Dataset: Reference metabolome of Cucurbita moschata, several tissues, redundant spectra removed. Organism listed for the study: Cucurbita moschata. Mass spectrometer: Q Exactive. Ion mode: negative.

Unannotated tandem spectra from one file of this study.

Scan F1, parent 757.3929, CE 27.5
mz: 126.9945 757.3900 78.9577 277.2173 152.0819 225.1131 61.9869 461.2008 68.0242 209.1181 80.9638 127.9977 293.2104 71.0123 207.1028 465.4418 378.1587
rel_int: 999 197 98 96 85 74 64 57 41 38 35 34 34 33 32 32 31

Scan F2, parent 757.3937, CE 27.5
mz: 757.3931 277.2163 71.0125 225.1131 78.9578 721.4140 294.2141 293.2121 80.9640 171.1016 59.0125 152.9946 61.9871 207.1022 229.9831 722.4078 208.1033 311.2237 78.9844 157.0759 424.1263 75.9963
rel_int: 999 905 615 590 485 342 340 325 324 318 304 281 228 214 206 180 170 165 158 157 156 153

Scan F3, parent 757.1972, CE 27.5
mz: 406.0690 757.1980 312.0273 283.0247 313.0351 663.1566 267.0297 285.0402 311.0197 284.0312 257.0449 256.0373 211.0393 270.0174 163.0027 241.0502 407.0733 215.0344 664.1579 255.0291 213.0546 239.0345
rel_int: 999 934 733 645 637 578 255 242 211 174 147 142 135 131 103 103 103 100 94 88 85 80

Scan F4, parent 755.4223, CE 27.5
mz: 209.1177 309.2070 197.1177 291.1966 227.1284 253.0926 59.0125 210.1210 171.1017 293.2124 83.0490 163.1120 71.0125 165.1276 235.0816 101.0233 111.0805 225.1126
rel_int: 999 331 167 144 134 130 62 55 52 46 45 42 41 38 38 34 32 32

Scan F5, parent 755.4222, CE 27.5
mz: 277.2172 169.1226 171.1017 78.9578 755.4158 709.4116 278.2192 727.4236 59.0125 253.0936 71.0126 152.9949 209.1179 513.3063 293.2131
rel_int: 999 539 156 132 113 112 97 97 93 62 54 48 44 40 36

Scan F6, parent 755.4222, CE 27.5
mz: 169.1225 277.2171 171.1017 78.9577 709.4164 59.0126 755.4161 152.9948 405.2144 727.4312 235.0817 253.0919 71.0125 293.2110 278.2195 170.1259 209.1177 207.1024 61.9870
rel_int: 999 738 269 127 123 117 112 89 76 76 72 72 61 56 53 51 49 34 32

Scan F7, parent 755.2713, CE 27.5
mz: 593.2184 121.0285 594.2217 533.1964 485.1769 503.1870 473.1761 563.2057
rel_int: 999 333 165 112 65 57 46 37

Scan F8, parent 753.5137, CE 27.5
mz: 75.0075 693.4915 83.0490 72.9918 677.4976 694.4950
rel_int: 999 205 62 54 52 38

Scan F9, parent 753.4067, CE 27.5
mz: 753.4066 197.1176 209.1177 293.2122 71.0125 179.1070 307.1916 59.0125 289.1805 253.0922 101.0233 198.1214 69.0332 227.1281 195.1384 241.1077 113.0232 161.0959 207.1017 89.0232 225.1132 309.2071
rel_int: 999 863 251 124 84 84 75 72 72 58 53 50 44 39 38 36 32 32 32 29 29 29

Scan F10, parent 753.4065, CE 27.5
mz: 225.1127 207.1021 753.4062 309.2069 197.1177 293.2122 461.2029 291.1967 181.1226 209.1178 171.1017 243.1234 99.0076 253.0924 71.0125 163.1121 97.0283 59.0125 223.0970 227.1285 125.0962 111.0805
rel_int: 999 581 534 475 384 306 292 252 206 182 159 156 153 149 119 116 115 110 99 94 83 77

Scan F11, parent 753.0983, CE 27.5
mz: 96.9589
rel_int: 999

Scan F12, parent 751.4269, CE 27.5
mz: 223.1334 309.2069 197.1176 291.1965 253.0924 195.1383 459.2235 205.1227 111.0804 59.0124 224.1367 310.2102 101.0232 71.0125 235.0821 211.1334 179.1431 167.1069 89.0231
rel_int: 999 540 340 209 172 109 92 91 72 68 65 55 51 50 49 47 36 35 31

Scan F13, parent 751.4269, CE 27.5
mz: 751.4271 195.1383 293.2124 177.1277 59.0126 239.1285 71.0125 475.2178 253.0928 101.0230 196.1422 89.0232 223.1333 275.2018 235.0815 78.9577 325.1846
rel_int: 999 932 321 160 110 93 66 56 53 47 46 41 41 39 36 34 32

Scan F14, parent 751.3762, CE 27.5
mz: 397.1349 293.2125 59.0126 71.0126 415.1467 96.9589 101.0233 89.0232 235.1694 275.2036 235.0818 78.9578 125.0233 85.0282 113.0236 152.9944 119.0342 73.0281 294.2161 61.9869 161.0440 553.2953
rel_int: 999 955 500 373 354 330 314 254 216 209 130 122 119 107 100 90 86 77 77 76 74 73

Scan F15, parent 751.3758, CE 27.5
mz: 61.9870 293.2123 397.1353 415.1451 275.2018 59.0126 71.0126 235.1696 101.0233 89.0231 85.0284 209.1173 133.0496 171.1016 253.0941 80.9639 113.0232 235.0819 96.9590 125.0231 97.0284 75.0076
rel_int: 999 802 660 399 353 347 341 286 190 182 178 145 126 111 79 78 76 75 67 67 66 63

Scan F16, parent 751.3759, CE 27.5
mz: 293.2122 397.1352 415.1461 59.0125 71.0126 89.0232 101.0231 113.0233 217.0024 235.0824 96.9589 294.2162 85.0284 275.2008 78.9578 113.0961 119.0337 398.1372 125.0233 171.1019 161.0447 183.1384
rel_int: 999 649 352 343 280 195 192 105 102 101 83 81 72 65 63 62 59 58 47 46 45 40

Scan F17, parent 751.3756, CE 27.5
mz: 75.0075 397.1351 277.2173 72.9918
rel_int: 999 63 38 34

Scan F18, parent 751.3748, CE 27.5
mz: 75.0075 397.1350 72.9918 277.2174
rel_int: 999 61 34 32

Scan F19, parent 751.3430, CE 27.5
mz: 96.9589 78.9578
rel_int: 999 64

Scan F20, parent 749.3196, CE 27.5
mz: 355.1299 122.0601 120.0809 152.0708 190.0502 226.1233 287.1402 356.1329 93.0334 611.2509 270.1136 393.1814 164.0709 158.0237 323.1038 255.1499 643.2778 296.1162 107.0365 543.3173 614.2516
rel_int: 999 440 356 262 256 247 128 105 91 82 74 71 60 57 54 52 47 46 37 31 31

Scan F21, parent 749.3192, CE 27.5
mz: 355.1298 122.0600 120.0808 152.0707 190.0502 226.1235 287.1399 356.1332 611.2502 93.0333 393.1817 643.2766 270.1135 164.0706 96.9589 255.1501 749.3126 158.0239 296.1164 323.1034 520.2079 107.0365
rel_int: 999 480 367 303 278 250 112 98 96 84 77 72 68 62 60 60 53 52 48 46 44 37

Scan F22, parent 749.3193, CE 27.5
mz: 611.2508 152.0708 122.0601 643.2770 520.2087 279.1137 488.1835 567.2610 120.0808 612.2539 644.2795 237.1035 264.0902 402.1818 444.1956 291.1138 323.1041 489.1913 107.0363 521.2111 295.1087 239.1181
rel_int: 999 875 784 676 443 430 254 222 189 180 144 125 118 118 118 116 115 112 105 79 78 77

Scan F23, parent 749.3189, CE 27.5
mz: 355.1296 122.0600 120.0808 152.0707 226.1232 190.0501 287.1400 93.0333 614.2503 749.3187 356.1330 270.1133 393.1817 611.2509 158.0238 643.2768 164.0708 255.1498 323.1033 107.0364 296.1161 210.0921
rel_int: 999 500 380 318 295 292 126 112 101 99 96 83 75 75 72 64 63 56 52 39 35 32

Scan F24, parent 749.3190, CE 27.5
mz: 152.0708 122.0601 582.2244 614.2507 611.2509 279.1139 643.2764 93.0334 120.0808 538.2350 583.2266 615.2559 567.2614 323.1043 237.1028 331.1447 265.0980 489.1905 612.2546 107.0366 134.0601 488.1832
rel_int: 999 731 728 619 457 425 405 262 203 195 129 110 109 105 103 87 86 86 85 84 83 81

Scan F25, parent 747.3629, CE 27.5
mz: 747.3629 80.9639 79.9561 225.0070 94.9796 164.9857 71.0125 78.9846 148.9906 152.9854 106.9799 134.9746 171.1020 122.9747 101.0232 125.0232 78.9578 61.9870 125.0958 96.9590 206.9962 85.0282
rel_int: 999 738 276 218 155 118 102 74 55 53 46 41 37 35 32 31 29 28 28 27 27 26

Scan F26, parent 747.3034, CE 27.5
mz: 152.0708 609.2354 641.2614 122.0601 747.3033 278.1058 277.0981 443.1849 487.1746 263.0822 249.1031 291.1134 279.1124 442.1765 565.2458 597.2719 519.2000 107.0365 703.3118 290.1062 642.2646 134.0602
rel_int: 999 687 683 631 525 503 314 259 230 192 146 144 131 118 108 106 103 101 98 94 94 89

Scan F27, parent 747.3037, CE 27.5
mz: 152.0708 641.2621 747.3037 609.2354 122.0601 278.1058 277.0981 487.1741 443.1840 263.0823 249.1028 291.1131 279.1129 703.3120 442.1772 565.2437 642.2629 107.0365 610.2372 597.2717 134.0600 290.1056
rel_int: 999 726 720 680 652 514 309 253 252 222 156 151 132 130 128 116 112 108 104 102 101 95

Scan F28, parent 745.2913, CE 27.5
mz: 495.2599 453.2490 135.0441 438.2254 435.2385 420.2151 59.0125 276.1726 496.2640 539.2470 96.9590 701.3027 454.2528 291.1968 71.0126 189.0914 436.2415 85.0281 101.0231 439.2279 421.2178 175.0755
rel_int: 999 793 546 497 481 346 277 273 142 135 129 129 104 103 100 90 75 74 62 55 48 46

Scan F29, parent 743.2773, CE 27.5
mz: 493.2442 451.2336 59.0125 433.2228 71.0125 135.0441 189.0914 436.2101 274.1576 101.0232 494.2483 113.0233 699.2873 85.0282 537.2339 418.1991 452.2367 89.0233 256.1462 73.0282 289.1813 434.2257
rel_int: 999 648 436 359 239 225 215 163 156 155 129 109 106 101 101 98 91 89 74 69 53 50

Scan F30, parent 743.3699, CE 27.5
mz: 88.9868 60.9918 89.0232 61.9870 88.0028
rel_int: 999 169 159 78 43

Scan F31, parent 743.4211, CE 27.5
mz: 743.4218 171.1017 169.1225 59.0125 293.2122 253.0923 213.1123 71.0125 725.4115 151.1120 231.1227 172.1049 101.0233 89.0232 195.1387
rel_int: 999 847 369 328 161 61 48 44 42 41 35 33 32 30 28

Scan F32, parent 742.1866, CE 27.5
mz: 59.0125 68.0241 224.0228 269.1027 71.0125 101.0232 85.0282 113.0232 311.1133 73.0283 161.0449
rel_int: 999 394 233 98 97 72 51 51 49 36 36

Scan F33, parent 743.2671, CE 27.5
mz: 373.1402 341.1140 152.0707 132.0444 297.1244 59.0125 122.0601 101.0232 71.0125 73.0281 176.0345 374.1436 108.0443 342.1172 313.1189 269.1297 273.1248 104.0494 113.0234 148.0393 83.0125 134.0600
rel_int: 999 848 775 595 410 355 259 138 129 117 101 100 90 65 63 60 58 54 46 46 40 37

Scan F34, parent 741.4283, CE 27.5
mz: 78.9578 397.1355 152.9951 283.2643 741.4339 59.0125 71.0125 89.0233 415.1437 463.2095 277.2181 101.0234 96.9685 447.2147 187.0978 293.2108 125.0236 171.1023 295.2285 113.0235 119.0337 235.0825
rel_int: 999 588 546 455 374 236 204 182 178 151 132 122 85 84 73 69 65 64 63 61 58 57

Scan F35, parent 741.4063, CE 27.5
mz: 741.4064 185.1175 293.2123 59.0125 209.1177 169.1224 295.2276 253.0925 71.0125 197.1174 101.0233 171.1019 195.1384 89.0232 125.0960 213.1124 57.0331 151.1120 186.1213 309.2082 167.1065 211.1332
rel_int: 999 866 180 115 112 106 70 69 64 55 51 49 46 41 41 39 37 37 36 36 35 35

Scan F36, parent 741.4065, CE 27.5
mz: 741.4064 169.1226 197.1176 151.1119 59.0125 213.1129 309.2070 209.1177 253.0923 71.0125 291.1959 97.0647 227.1285 101.0232 185.1176 295.2270 171.1018 211.1333 449.2011 170.1256 199.1340 57.0331
rel_int: 999 738 189 155 153 122 120 88 79 73 70 69 62 59 53 52 45 44 43 37 37 33

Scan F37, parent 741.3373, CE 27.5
mz: 741.3371 80.9639 96.9589 225.0071 94.9796 313.0353 559.1088 79.9560 164.9854 312.0271 283.0248 71.0125 406.0694 152.9855 78.9845 653.1489 148.9904 134.9749 511.1891 85.0283 125.0236 163.0030
rel_int: 999 808 291 269 207 194 181 148 144 113 110 109 71 67 66 66 65 58 58 53 44 43

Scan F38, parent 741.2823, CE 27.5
mz: 323.1345 59.0125 71.0125 89.0231 101.0232 119.0338 113.0233 133.0498 324.1379 85.0281 72.9919
rel_int: 999 347 261 257 194 112 95 65 59 44 31

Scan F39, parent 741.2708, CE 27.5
mz: 297.1133 693.2498 711.2606 279.1028 705.2487 243.0813 681.2495 131.0493 675.2377 261.0922 723.2612 663.2401 741.2677 694.2526 267.1027 298.1172 395.1280 712.2629 242.0734 706.2540 383.1288 645.2286
rel_int: 999 480 423 312 273 227 223 167 157 144 127 117 102 85 78 77 72 69 58 53 47 45

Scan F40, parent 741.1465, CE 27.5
mz: 121.0284 165.0185 209.1177 357.0616 210.1211 293.2123 294.2157 741.1462 211.1343 59.0126 227.1287 253.0923
rel_int: 999 751 181 107 80 65 58 50 41 38 36 31

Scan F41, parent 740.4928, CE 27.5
mz: 61.9870 680.5054 679.5029
rel_int: 999 84 53

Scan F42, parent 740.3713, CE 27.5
mz: 61.9870
rel_int: 999

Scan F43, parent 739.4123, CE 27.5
mz: 635.4008 59.0125 653.4116 71.0125 101.0232 695.4236 85.0282 113.0233 636.4025 654.4139 73.0282 89.0232 96.9588 491.3593 83.0125 61.9869 95.0126 125.0232 99.0076 55.0175 161.0445 696.4249
rel_int: 999 782 699 492 286 257 241 183 166 138 119 104 95 79 61 55 52 52 51 48 47 40

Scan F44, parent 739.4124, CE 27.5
mz: 635.4011 653.4118 59.0125 71.0125 101.0232 695.4218 85.0282 113.0233 636.4060 491.3584 73.0282 654.4149 83.0125 89.0231 99.0076 95.0125 125.0233 87.0077 111.0076 57.0332 143.0346 161.0441
rel_int: 999 765 717 391 341 259 241 219 143 133 126 99 93 91 63 62 61 47 42 40 40 40

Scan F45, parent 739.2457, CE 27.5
mz: 59.0125 73.0282 101.0232 71.0125 113.0232 83.0126 161.0447 89.0231 149.0444 85.0283 119.0339 131.0340 221.0653 143.0340
rel_int: 999 422 366 355 140 132 110 74 67 44 42 37 37 31

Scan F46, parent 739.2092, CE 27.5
mz: 284.0325 255.0296 739.2091 227.0344 285.0388 256.0347 151.0026 228.0383
rel_int: 999 964 651 519 169 95 36 34

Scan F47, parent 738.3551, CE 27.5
mz: 61.9870
rel_int: 999

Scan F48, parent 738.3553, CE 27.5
mz: 61.9870
rel_int: 999

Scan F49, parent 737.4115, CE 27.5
mz: 737.4114 277.2171 197.1176 179.1068 59.0125 69.0333 71.0125 101.0232 278.2208 161.0962 151.1118 253.0925 61.9870 78.9577 89.0231 113.0230 71.0489 198.1208 125.0958 241.1078
rel_int: 999 571 434 82 65 49 48 41 41 37 35 32 26 23 22 20 19 19 18 18

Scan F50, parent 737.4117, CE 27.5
mz: 737.4114 197.1176 277.2171 59.0125 179.1069 241.1080 71.0125 253.0924 69.0333 198.1213 223.0972 101.0232 205.0862 161.0961 278.2208 89.0233 477.1973 325.1841
rel_int: 999 799 323 80 74 53 51 48 43 43 41 39 34 30 30 29 27 26

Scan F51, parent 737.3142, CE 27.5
mz: 387.1559 152.0708 59.0125 190.0502 122.0601 222.0766 263.1501 388.1591 158.0237 101.0232 132.0445 71.0125 107.0365 85.0282 96.9588 162.0550 131.0366
rel_int: 999 679 659 329 326 310 91 82 72 62 62 57 56 41 40 40 39

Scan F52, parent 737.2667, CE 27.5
mz: 133.0496 59.0125 75.0075 72.9918 187.1121 693.2742
rel_int: 999 388 110 92 76 42

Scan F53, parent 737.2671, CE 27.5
mz: 133.0496 59.0125 75.0074 72.9918 80.9639 187.1121 693.2742 209.1170
rel_int: 999 511 135 87 51 51 38 31

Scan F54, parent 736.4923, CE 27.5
mz: 277.2171 279.2328 736.4913 78.9576 152.9947 278.2212 507.8425 498.0721 209.8454 80.1052 169.0573
rel_int: 999 937 837 278 223 100 82 61 60 57 56

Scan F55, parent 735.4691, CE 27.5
mz: 59.0125 309.2072 255.2326 197.1181 735.4606 291.1962 78.9578
rel_int: 999 231 98 70 64 61 47

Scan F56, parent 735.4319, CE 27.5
mz: 223.1333 293.2120 195.1382 253.0925 459.2232 205.1227 59.0125 294.2153 224.1366 275.2015 71.0125 101.0232 179.1432
rel_int: 999 818 166 159 101 100 63 56 54 54 41 37 32

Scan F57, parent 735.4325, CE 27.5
mz: 223.1335 293.2122 253.0926 195.1384 459.2236 205.1228 294.2152 59.0125 224.1370 275.2014 71.0125 101.0232 179.1432 167.1068 235.0821
rel_int: 999 812 161 159 99 98 68 64 58 44 42 36 35 31 31

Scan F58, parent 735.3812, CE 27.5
mz: 59.0125 631.3695 71.0125 649.3804 89.0232 101.0232 113.0233 85.0282 96.9589 691.3910 119.0339 133.0497 632.3741 73.0282 143.0339 88.9868 650.3845 161.0450 72.9916 61.9871 95.0125 179.0557
rel_int: 999 721 655 541 339 313 280 270 167 133 123 114 102 101 92 91 90 86 69 68 68 68

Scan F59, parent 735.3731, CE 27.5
mz: 61.9870 209.1178 171.1022 293.2113 735.3839 301.0286 78.9576 59.0124 289.1814 71.0124 211.1342 253.0918 223.0963 307.1919 152.9953 309.2079 96.9590 459.1869 225.1116 80.9641 111.0436 235.0816
rel_int: 999 685 382 262 254 208 202 192 188 160 150 150 139 139 125 116 90 88 82 79 75 74

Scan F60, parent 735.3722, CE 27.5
mz: 61.9870 293.2120 171.1016 209.1173 211.1336 223.0974 71.0126 289.1805 59.0125 291.1970 111.0440 309.2072 253.0920 207.1026 225.1128 78.9576 101.0235 195.1380 80.9640 89.0230 212.1375 295.2238
rel_int: 999 241 174 150 140 139 119 115 99 99 91 90 80 75 75 66 65 56 48 43 41 41
